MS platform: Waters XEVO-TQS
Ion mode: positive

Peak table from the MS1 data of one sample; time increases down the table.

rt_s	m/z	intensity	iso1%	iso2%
25	665.696	6.7e6	-	-
25	584.981	6.4e6	-	-
28	430.073	5.7e6	-	-
32	430.329	6.8e6	-	-
35	473.858	6.3e6	-	-
35	123.683	6.2e6	-	-
38	539.790	7.0e6	-	-
41	430.265	6.3e6	-	-
41	570.259	6.3e6	-	-
47	518.538	7.5e6	-	-
51	606.552	7.4e6	-	-
51	460.223	7.4e6	-	-
51	540.750	6.5e6	-	-
54	539.854	7.3e6	-	-
54	473.922	6.9e6	-	-
54	684.130	6.9e6	-	-
57	570.323	6.7e6	-	-
60	684.066	7.5e6	-	-
63	123.811	7.2e6	-	-
79	684.066	7.5e6	-	-
89	140.329	7.4e6	-	-
89	124.323	6.6e6	-	-
89	180.919	6.5e6	-	-
89	164.658	6.4e6	-	-
92	118.369	6.3e6	-	-
95	753.258	7.4e6	-	-
95	180.855	5.1e6	-	-
95	149.804	3.6e6	-	-
101	164.722	7.4e6	-	-
101	753.066	6.7e6	-	-
101	758.123	4.8e6	-	-
101	149.996	4.7e6	-	-
101	758.507	3.7e6	-	-
104	752.746	7.5e6	-	-
104	752.810	7.5e6	-	-
104	709.413	6.7e6	-	-
104	684.579	5.6e6	-	-
104	799.215	5.3e6	-	-
104	758.059	5.0e6	-	-
104	534.733	4.8e6	-	-
108	711.334	7.5e6	-	-
108	752.874	7.3e6	-	-
108	684.195	6.7e6	-	-
108	753.130	6.7e6	-	-
108	683.618	6.6e6	-	-
108	610.009	6.5e6	-	-
108	757.675	6.1e6	-	-
108	799.087	5.9e6	-	-
108	798.767	5.5e6	-	-
108	798.959	5.4e6	-	-
108	757.803	4.6e6	-	-
111	683.746	7.8e6	-	-
111	684.002	7.1e6	-	-
111	446.461	6.7e6	-	-
114	446.525	6.3e6	-	-
123	562.129	7.6e6	-	-
127	583.957	6.3e6	-	-
136	430.265	7.2e6	-	-
136	683.938	7.0e6	-	-
139	797.935	7.3e6	-	-
142	798.447	7.5e6	-	-
146	518.602	7.3e6	-	-
146	606.168	6.9e6	-	-
146	684.066	6.3e6	-	-
149	606.488	7.3e6	-	-
152	496.454	7.5e6	-	-
152	798.511	7.1e6	-	-
152	446.461	6.8e6	-	-
155	118.049	7.6e6	-	-
158	606.552	7.5e6	-	-
158	628.251	7.3e6	-	-
158	430.201	7.1e6	-	-
168	268.050	7.7e6	-	-
168	490.565	7.4e6	-	-
168	268.242	7.1e6	-	-
168	628.571	7.0e6	-	-
168	489.669	6.7e6	-	-
171	268.178	7.7e6	-	-
171	606.616	6.5e6	-	-
174	460.415	7.7e6	-	-
174	474.562	7.1e6	-	-
174	583.957	6.7e6	-	-
180	584.853	6.4e6	-	-
183	665.696	7.4e6	-	-
187	606.168	7.5e6	-	-
187	430.329	7.1e6	-	-
187	334.820	6.9e6	-	-
187	518.026	6.5e6	-	-
190	584.021	7.2e6	-	-
190	628.507	6.9e6	-	-
193	622.682	7.0e6	-	-
193	798.511	6.5e6	-	-
196	239.754	7.7e6	-	-
196	516.682	7.1e6	-	-
196	540.942	6.7e6	-	-
199	709.477	7.7e6	-	-
202	490.565	7.7e6	-	-
202	628.379	7.5e6	-	-
202	430.457	6.6e6	-	-
206	528.076	6.3e6	-	-
206	570.323	6.1e6	-	-
209	496.198	7.2e6	-	-
209	754.538	6.5e6	-	-
212	753.770	7.2e6	-	-
215	797.871	6.8e6	-	-
218	562.065	7.5e6	-	-
218	628.827	6.8e6	-	-
218	562.001	6.6e6	-	-
221	123.619	6.3e6	-	-
225	583.957	5.8e6	-	-
228	797.999	6.7e6	-	-
231	117.857	7.5e6	-	-
231	518.538	6.8e6	-	-
234	797.935	7.5e6	-	-
234	430.329	7.2e6	-	-
234	628.763	6.6e6	-	-
237	528.524	6.5e6	-	-
237	518.026	6.5e6	-	-
244	388.592	7.2e6	-	-
247	628.635	7.7e6	-	-
247	621.658	6.7e6	-	-
250	345.894	7.3e6	-	-
250	731.112	6.8e6	-	-
250	518.090	6.5e6	-	-
253	683.874	6.1e6	-	-
259	711.334	7.2e6	-	-
263	516.426	7.5e6	-	-
263	473.922	7.2e6	-	-
263	401.715	6.4e6	-	-
269	584.085	7.2e6	-	-
269	714.982	6.9e6	-	-
272	540.046	7.3e6	-	-
272	460.352	7.3e6	-	-
275	731.240	6.8e6	-	-
278	516.554	7.0e6	-	-
282	730.792	6.6e6	-	-
291	709.477	7.2e6	-	-
294	606.040	6.7e6	-	-
297	534.669	7.8e6	-	-
297	474.562	7.6e6	-	-
297	628.507	7.6e6	-	-
301	358.377	7.3e6	-	-
304	516.490	7.7e6	-	-
304	608.152	7.4e6	-	-
310	474.050	7.7e6	-	-
329	165.362	6.3e6	-	-
335	164.593	6.7e6	-	-
335	540.878	6.3e6	-	-
339	140.393	6.3e6	-	-
342	562.065	7.4e6	-	-
342	180.663	7.4e6	-	-
342	516.298	6.6e6	-	-
342	798.575	6.5e6	-	-
345	528.396	6.2e6	-	-
348	528.332	5.9e6	-	-
351	181.303	7.3e6	-	-
351	754.602	6.9e6	-	-
351	598.999	6.8e6	-	-
351	628.443	6.2e6	-	-
351	687.075	5.5e6	-	-
354	540.814	7.1e6	-	-
354	540.942	6.1e6	-	-
358	599.191	5.6e6	-	-
358	540.622	5.6e6	-	-
361	474.114	6.2e6	-	-
367	628.123	6.8e6	-	-
367	606.232	6.0e6	-	-
370	584.021	7.5e6	-	-
370	326.049	5.6e6	-	-
370	473.986	5.6e6	-	-
370	388.528	5.5e6	-	-
370	387.952	5.4e6	-	-
373	628.379	7.6e6	-	-
373	150.189	7.2e6	-	-
373	562.513	7.1e6	-	-
373	474.050	5.7e6	-	-
376	515.978	7.4e6	-	-
376	518.410	6.5e6	-	-
376	579.156	5.5e6	-	-
376	754.666	5.4e6	-	-
383	518.346	6.8e6	-	-
383	446.525	6.0e6	-	-
386	518.154	7.1e6	-	-
389	628.059	5.9e6	-	-
389	516.106	5.1e6	-	-
392	496.198	6.0e6	-	-
395	606.168	6.3e6	-	-
399	334.756	6.5e6	-	-
399	628.635	6.3e6	-	-
399	326.561	5.6e6	-	-
402	608.152	7.2e6	-	-
402	303.644	6.9e6	-	-
405	564.178	7.2e6	-	-
405	628.251	6.7e6	-	-
405	562.578	6.4e6	-	-
408	539.854	5.6e6	-	-
411	666.784	5.8e6	-	-
414	540.046	7.4e6	-	-
414	628.507	7.1e6	-	-
414	388.016	6.1e6	-	-
